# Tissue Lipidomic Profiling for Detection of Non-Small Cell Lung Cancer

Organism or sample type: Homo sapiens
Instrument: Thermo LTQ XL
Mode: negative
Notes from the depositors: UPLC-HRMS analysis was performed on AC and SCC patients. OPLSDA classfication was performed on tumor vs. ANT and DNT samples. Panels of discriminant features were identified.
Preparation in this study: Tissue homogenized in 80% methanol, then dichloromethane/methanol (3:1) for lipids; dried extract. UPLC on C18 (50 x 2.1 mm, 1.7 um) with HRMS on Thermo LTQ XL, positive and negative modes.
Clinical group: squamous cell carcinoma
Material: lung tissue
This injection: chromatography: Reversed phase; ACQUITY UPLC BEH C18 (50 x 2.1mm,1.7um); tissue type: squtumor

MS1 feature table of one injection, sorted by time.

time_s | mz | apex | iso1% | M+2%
863 | 684.6077 | 6.0e6 | 46 | 33
863 | 711.6265 | 5.2e6 | 49 | 11
863 | 174.9552 | 7.8e5 | - | -
863 | 648.6295 | 7.0e5 | 51 | -
864 | 776.5427 | 1.7e6 | 47 | 12
864 | 1009.7494 | 6.2e5 | 58 | 24
866 | 828.6496 | 1.9e6 | 53 | 15
876 | 708.6520 | 1.1e6 | 49 | 13
883 | 944.7337 | 1.2e6 | 62 | 21
883 | 918.7181 | 1.1e6 | 51 | 18
885 | 112.9842 | 1.1e7 | 2 | -
885 | 295.0646 | 4.3e6 | - | -
887 | 455.1022 | 3.4e6 | 17 | -
889 | 722.6678 | 2.1e6 | 52 | 13
889 | 790.6550 | 1.2e6 | 51 | 15
890 | 739.6581 | 6.2e5 | 41 | 11
892 | 372.1400 | 6.6e5 | 26 | -
895 | 370.1404 | 1.3e6 | - | -
896 | 404.1048 | 4.9e6 | 13 | 4
897 | 170.8323 | 6.3e5 | - | -
898 | 377.0859 | 7.2e6 | 14 | 31
898 | 371.1367 | 4.8e6 | - | -
899 | 126.9037 | 4.1e6 | - | -
899 | 217.0480 | 2.5e6 | 7 | 31
899 | 469.0214 | 2.1e6 | 14 | 3
904 | 723.4797 | 8.1e5 | 80 | -
910 | 191.0190 | 9.9e5 | 7 | -
912 | 469.0214 | 1.1e6 | 14 | -
912 | 371.1366 | 7.0e5 | 15 | -
926 | 371.1366 | 8.6e5 | - | -
965 | 531.1739 | 1.7e6 | 20 | 5
965 | 372.1400 | 1.0e6 | 21 | -
965 | 128.0089 | 9.9e5 | - | -
965 | 173.0082 | 8.7e5 | 9 | -
1000 | 112.9842 | 1.1e7 | - | -
1011 | 112.9842 | 1.3e7 | - | -
1025 | 112.9842 | 1.4e7 | - | -
1025 | 115.9193 | 7.7e5 | - | -
1038 | 158.9748 | 1.4e6 | - | -
1043 | 115.9193 | 7.8e5 | - | -
1046 | 112.9842 | 1.4e7 | - | -
1053 | 112.9842 | 1.5e7 | - | -
